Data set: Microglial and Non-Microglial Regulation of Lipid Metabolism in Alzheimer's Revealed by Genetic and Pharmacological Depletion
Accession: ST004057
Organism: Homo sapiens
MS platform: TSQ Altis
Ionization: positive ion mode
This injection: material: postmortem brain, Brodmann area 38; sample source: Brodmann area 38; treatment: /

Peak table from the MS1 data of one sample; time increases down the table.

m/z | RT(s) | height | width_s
489.7 | 9 | 5.8e4 | 9
454.3 | 10 | 6.9e4 | 6
543.6 | 12 | 7.8e4 | 5
466.6 | 14 | 8.0e4 | 8
499.7 | 14 | 3.8e4 | 5
364.2 | 14 | 8.2e4 | 5
494.1 | 14 | 7.8e4 | 10
483.0 | 14 | 5.9e4 | 6
515.9 | 15 | 6.3e4 | 6
454.9 | 15 | 5.2e4 | 4
465.6 | 15 | 3.4e4 | 3
297.8 | 15 | 2.7e4 | 6
597.9 | 16 | 8.3e4 | 10
482.0 | 16 | 5.2e4 | 6
292.2 | 16 | 4.9e4 | 3
442.9 | 16 | 3.8e4 | 4
469.6 | 17 | 2.2e4 | 6
527.5 | 18 | 3.6e4 | 4
508.9 | 18 | 2.2e4 | 6
384.3 | 19 | 8.6e4 | 3
374.0 | 19 | 6.3e4 | 5
428.0 | 20 | 7.8e4 | 2
530.6 | 20 | 3.3e4 | 5
396.3 | 20 | 3.1e4 | 5
477.5 | 20 | 2.4e4 | 15
447.9 | 20 | 1.3e4 | 7
440.2 | 21 | 8.3e4 | 3
599.6 | 21 | 3.7e4 | 7
386.7 | 21 | 2.8e4 | 6
397.7 | 21 | 2.8e4 | 5
381.7 | 21 | 1.1e4 | 6
306.3 | 22 | 7.0e4 | 4
570.8 | 22 | 3.6e4 | 10
278.0 | 22 | 7.7e4 | 4
536.6 | 22 | 6.8e4 | 4
559.8 | 22 | 3.3e4 | 6
429.4 | 22 | 3.0e4 | 6
474.5 | 22 | 2.5e4 | 3
562.6 | 23 | 6.4e4 | 6
450.7 | 23 | 1.5e4 | 9
414.9 | 23 | 1.3e4 | 5
481.1 | 23 | 1.1e4 | 5
418.2 | 23 | 1.0e4 | 5
452.3 | 24 | 8.5e4 | 3
598.3 | 24 | 7.0e4 | 7
373.2 | 24 | 4.9e4 | 3
520.6 | 24 | 4.6e4 | 7
557.1 | 25 | 3.2e4 | 6
318.1 | 26 | 8.5e4 | 3
513.7 | 26 | 4.0e4 | 3
370.4 | 26 | 3.3e4 | 4
487.0 | 26 | 2.3e4 | 3
571.7 | 26 | 2.3e4 | 6
489.5 | 26 | 7.5e4 | 3
346.1 | 26 | 5.2e4 | 4
490.3 | 26 | 4.9e4 | 3
527.4 | 26 | 2.7e4 | 7
531.5 | 27 | 7.5e4 | 6
479.2 | 27 | 6.9e4 | 4
568.1 | 27 | 3.1e4 | 10
387.8 | 27 | 2.1e4 | 6
441.4 | 29 | 7.7e4 | 3
442.2 | 29 | 7.6e4 | 3
514.8 | 29 | 7.6e4 | 6
346.3 | 29 | 6.2e4 | 6
538.4 | 29 | 5.5e4 | 3
551.0 | 29 | 4.5e4 | 6
405.2 | 29 | 3.1e4 | 3
451.7 | 29 | 1.9e4 | 9
395.1 | 30 | 6.7e4 | 3
470.8 | 30 | 6.1e4 | 4
562.9 | 30 | 4.2e4 | 8
528.0 | 30 | 3.8e4 | 3
397.1 | 30 | 3.4e4 | 8
436.5 | 30 | 6.8e4 | 4
401.7 | 30 | 1.0e4 | 10
542.7 | 31 | 7.8e4 | 10
404.7 | 31 | 2.6e4 | 5
597.0 | 33 | 5.8e4 | 8
208.3 | 33 | 1.1e4 | 7
552.7 | 34 | 8.7e4 | 4
570.4 | 34 | 7.1e4 | 18
567.7 | 34 | 5.8e4 | 6
550.5 | 34 | 4.9e4 | 5
538.7 | 34 | 2.0e4 | 4
329.9 | 34 | 2.0e4 | 12
463.3 | 34 | 8.5e4 | 6
396.4 | 34 | 6.3e4 | 6
594.3 | 34 | 5.4e4 | 6
529.9 | 34 | 5.4e4 | 4
476.6 | 34 | 3.4e4 | 6
484.7 | 34 | 2.9e4 | 6
413.0 | 35 | 3.6e4 | 2
497.3 | 35 | 3.3e4 | 9
416.7 | 35 | 2.3e4 | 10
468.8 | 35 | 1.7e4 | 4
475.6 | 35 | 1.5e4 | 6
418.5 | 35 | 1.1e4 | 6
377.7 | 35 | 9.5e3 | 6
460.3 | 36 | 6.9e4 | 4
596.8 | 36 | 6.1e4 | 6
498.7 | 36 | 1.7e4 | 12
357.3 | 37 | 3.8e4 | 9
373.0 | 37 | 2.5e4 | 15
513.9 | 37 | 2.3e4 | 10
356.0 | 37 | 1.7e4 | 7
507.8 | 38 | 3.0e4 | 10
276.1 | 38 | 2.9e4 | 10
490.7 | 38 | 2.1e4 | 4
414.6 | 38 | 1.9e4 | 5
458.4 | 38 | 1.0e4 | 4
310.2 | 38 | 7.3e4 | 4
528.1 | 38 | 6.5e4 | 6
451.5 | 38 | 1.8e4 | 4
313.7 | 38 | 9.7e3 | 8
404.3 | 39 | 5.5e4 | 6
356.4 | 39 | 4.9e4 | 12
441.8 | 39 | 3.8e4 | 2
561.7 | 39 | 3.0e4 | 6
512.8 | 39 | 2.7e4 | 13
473.7 | 39 | 1.1e4 | 5
405.2 | 40 | 4.6e4 | 10
224.1 | 40 | 3.1e4 | 6
415.1 | 40 | 2.6e4 | 12
489.9 | 40 | 2.5e4 | 7
499.5 | 40 | 2.0e4 | 9
454.5 | 40 | 1.5e4 | 5
465.6 | 40 | 8.2e3 | 6
540.8 | 41 | 8.5e4 | 6
583.3 | 41 | 7.9e4 | 9
556.2 | 41 | 5.9e4 | 10
336.4 | 41 | 5.3e4 | 5
401.4 | 41 | 4.4e4 | 6
485.9 | 41 | 2.7e4 | 5
466.7 | 41 | 2.0e4 | 7
536.3 | 42 | 6.4e4 | 3
529.7 | 42 | 2.7e4 | 3
431.8 | 42 | 1.7e4 | 7
527.2 | 42 | 6.7e4 | 9
432.3 | 42 | 5.7e4 | 3
462.6 | 42 | 3.6e4 | 6
466.2 | 42 | 2.1e4 | 11
450.6 | 43 | 6.8e4 | 4
453.9 | 43 | 4.0e4 | 7
526.0 | 43 | 3.9e4 | 6
372.3 | 43 | 2.9e4 | 17
386.0 | 44 | 6.5e4 | 8
504.2 | 45 | 8.3e4 | 6
440.6 | 45 | 5.2e4 | 4
336.5 | 45 | 4.4e4 | 2
501.3 | 46 | 8.6e4 | 4
577.1 | 46 | 6.7e4 | 14
330.1 | 46 | 2.9e4 | 6
517.0 | 46 | 2.7e4 | 7
599.6 | 47 | 3.2e4 | 5
416.4 | 47 | 2.5e4 | 10
472.5 | 47 | 2.3e4 | 10
417.5 | 47 | 2.1e4 | 5
426.2 | 47 | 8.4e4 | 10
212.1 | 47 | 8.2e4 | 6
536.3 | 47 | 7.6e4 | 6
596.8 | 47 | 4.7e4 | 9
553.5 | 47 | 2.6e4 | 5
446.5 | 47 | 1.1e4 | 6
563.1 | 48 | 6.6e4 | 7
569.6 | 48 | 6.3e4 | 13
575.9 | 49 | 7.9e4 | 20
342.1 | 49 | 7.8e4 | 3
538.8 | 49 | 4.1e4 | 7
517.4 | 49 | 3.4e4 | 6
467.1 | 49 | 2.8e4 | 6
491.8 | 49 | 2.7e4 | 6
474.4 | 49 | 2.6e4 | 3
497.1 | 49 | 2.3e4 | 9
506.9 | 49 | 2.1e4 | 3
430.5 | 49 | 1.9e4 | 6
373.3 | 50 | 7.9e4 | 7
495.1 | 50 | 7.1e4 | 3
424.3 | 50 | 3.4e4 | 6
456.3 | 50 | 3.1e4 | 5
453.3 | 50 | 2.6e4 | 13
480.3 | 51 | 8.0e4 | 4
384.8 | 51 | 6.5e4 | 6
403.8 | 51 | 5.1e4 | 14
352.0 | 51 | 2.2e4 | 8
358.6 | 51 | 1.6e4 | 8
452.3 | 52 | 2.1e4 | 7
460.0 | 54 | 8.2e4 | 6
562.6 | 54 | 6.5e4 | 3
578.8 | 54 | 6.2e4 | 7
514.6 | 54 | 3.6e4 | 8
435.4 | 54 | 1.7e4 | 6
455.5 | 54 | 1.5e4 | 5
588.8 | 55 | 6.6e4 | 6
545.8 | 55 | 4.9e4 | 4
517.0 | 55 | 3.8e4 | 6
537.8 | 55 | 3.2e4 | 7
418.6 | 55 | 1.8e4 | 6
559.8 | 55 | 6.2e4 | 2
517.9 | 55 | 4.0e4 | 10
389.4 | 55 | 2.0e4 | 5
431.2 | 56 | 7.7e4 | 3
476.5 | 56 | 5.3e4 | 6
499.8 | 56 | 2.4e4 | 11
467.5 | 56 | 2.4e4 | 7
